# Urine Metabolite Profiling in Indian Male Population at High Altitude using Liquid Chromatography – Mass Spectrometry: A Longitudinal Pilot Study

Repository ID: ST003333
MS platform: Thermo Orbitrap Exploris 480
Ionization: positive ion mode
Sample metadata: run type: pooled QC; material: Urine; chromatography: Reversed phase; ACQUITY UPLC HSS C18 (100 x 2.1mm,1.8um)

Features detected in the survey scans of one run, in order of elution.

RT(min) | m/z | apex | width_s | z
7.79 | 315.2531 | 3.3e6 | 10 | -
7.79 | 520.2755 | 3.3e6 | 5 | -
7.81 | 356.2798 | 1.5e7 | 4 | 1
7.81 | 332.3161 | 1.2e7 | 4 | -
7.81 | 346.2954 | 6.4e6 | 5 | 1
7.81 | 455.2642 | 4.3e6 | 6 | 1
7.81 | 215.1431 | 3.6e6 | 8 | -
7.81 | 301.2163 | 3.0e6 | 6 | -
7.83 | 426.3218 | 1.7e7 | 4 | 1
7.83 | 469.3274 | 9.8e6 | 4 | 1
7.83 | 373.2739 | 5.7e6 | 4 | -
7.83 | 392.2798 | 5.6e6 | 6 | 1
7.83 | 476.2318 | 5.2e6 | 4 | -
7.83 | 382.2050 | 4.6e6 | 5 | -
7.83 | 355.2632 | 4.4e6 | 4 | -
7.83 | 459.2051 | 3.5e6 | 4 | -
7.83 | 279.0934 | 2.7e6 | 4 | -
7.83 | 464.2857 | 2.7e6 | 15 | -
7.83 | 382.2953 | 2.4e6 | 4 | -
7.84 | 344.2797 | 8.1e6 | 4 | 1
7.84 | 208.0792 | 4.3e6 | 4 | -
7.84 | 374.3631 | 2.9e6 | 6 | -
7.86 | 569.3322 | 6.1e6 | 5 | 1
7.86 | 527.2966 | 5.2e6 | 4 | 1
7.86 | 399.2745 | 3.2e6 | 15 | 1
7.86 | 386.1999 | 2.9e6 | 6 | -
7.88 | 286.2742 | 1.4e7 | 4 | 1
7.88 | 319.1905 | 4.8e6 | 5 | -
7.88 | 479.2762 | 3.0e6 | 5 | -
7.89 | 514.3015 | 1.2e7 | 5 | 1
7.89 | 294.0545 | 9.9e6 | 7 | 1
7.89 | 346.2590 | 6.0e6 | 4 | -
7.89 | 460.2545 | 5.8e6 | 5 | -
7.89 | 472.2545 | 5.3e6 | 4 | -
7.89 | 303.2320 | 5.2e6 | 5 | 1
7.89 | 450.3218 | 4.0e6 | 9 | -
7.89 | 350.1423 | 4.0e6 | 5 | -
7.89 | 519.2567 | 3.5e6 | 5 | -
7.89 | 254.1752 | 2.9e6 | 5 | -
7.91 | 374.2904 | 1.9e7 | 4 | 1
7.93 | 510.3277 | 8.4e6 | 4 | 1
7.93 | 490.3015 | 7.4e6 | 13 | 1
7.93 | 533.3070 | 2.7e6 | 5 | -
7.94 | 358.2954 | 8.4e6 | 4 | -
7.94 | 221.1901 | 2.7e6 | 6 | -
7.96 | 256.1909 | 7.7e6 | 4 | -
7.96 | 370.2050 | 3.1e6 | 5 | -
7.97 | 380.1165 | 5.5e6 | 8 | 1
7.97 | 394.2955 | 3.5e6 | 6 | 1
7.97 | 532.3482 | 3.1e6 | 8 | 1
7.97 | 488.3221 | 2.9e6 | 9 | 1
7.99 | 547.3051 | 1.4e7 | 10 | 1
7.99 | 346.3318 | 1.1e7 | 4 | 1
7.99 | 258.2792 | 7.3e6 | 4 | -
7.99 | 590.3107 | 7.1e6 | 10 | 1
7.99 | 370.2954 | 3.5e6 | 5 | -
7.99 | 444.2959 | 3.0e6 | 9 | 1
7.99 | 392.1741 | 2.6e6 | 6 | -
8.01 | 343.2957 | 1.4e7 | 5 | 1
8.01 | 432.2596 | 1.0e7 | 8 | 1
8.01 | 414.3005 | 6.2e6 | 12 | 1
8.01 | 318.3004 | 4.9e6 | 4 | -
8.01 | 449.2513 | 3.4e6 | 11 | 1
8.01 | 305.1749 | 2.6e6 | 5 | -
8.02 | 425.2472 | 1.6e7 | 5 | 1
8.02 | 493.2483 | 1.1e7 | 5 | 1
8.02 | 418.1452 | 4.3e6 | 5 | 1
8.02 | 164.0376 | 3.5e6 | 5 | -
8.04 | 432.3112 | 1.2e7 | 11 | 1
8.04 | 493.3010 | 2.8e6 | 5 | -
8.11 | 376.2597 | 2.0e7 | 4 | 1
8.11 | 279.2068 | 1.4e7 | 5 | 1
8.11 | 421.3177 | 1.1e7 | 4 | 1
8.11 | 251.1279 | 7.6e6 | 5 | -
8.11 | 209.1173 | 6.8e6 | 5 | -
8.11 | 286.2742 | 3.7e6 | 4 | -
8.11 | 398.2418 | 3.1e6 | 4 | -
8.12 | 317.2112 | 5.0e6 | 4 | 1
8.12 | 346.2954 | 4.3e6 | 3 | -
8.14 | 374.3268 | 6.6e6 | 6 | 1
8.14 | 610.3948 | 2.5e6 | 5 | 1
8.16 | 402.3581 | 6.0e6 | 6 | 1
8.16 | 235.1694 | 3.0e6 | 6 | -
8.19 | 198.1027 | 1.4e7 | 4 | 1
8.20 | 219.1744 | 1.7e7 | 3 | 1
8.20 | 404.1869 | 8.4e6 | 5 | 1
8.20 | 427.2628 | 7.5e6 | 5 | 1
8.20 | 495.2640 | 5.2e6 | 5 | 1
8.22 | 314.3055 | 2.6e6 | 4 | -
8.24 | 402.3217 | 6.0e6 | 4 | 1
8.24 | 374.2904 | 2.7e6 | 6 | -
8.25 | 437.1938 | 6.6e6 | 5 | 1
8.25 | 446.2540 | 5.3e6 | 5 | 1
8.25 | 846.4421 | 2.9e6 | 3 | -
8.25 | 453.1677 | 2.9e6 | 5 | -
8.27 | 432.2384 | 2.2e7 | 5 | 1
8.27 | 261.1962 | 4.7e6 | 4 | 1
8.27 | 382.2049 | 4.6e6 | 4 | 1
8.32 | 374.3631 | 5.6e6 | 4 | 1
8.32 | 105.0335 | 4.5e6 | 12 | -
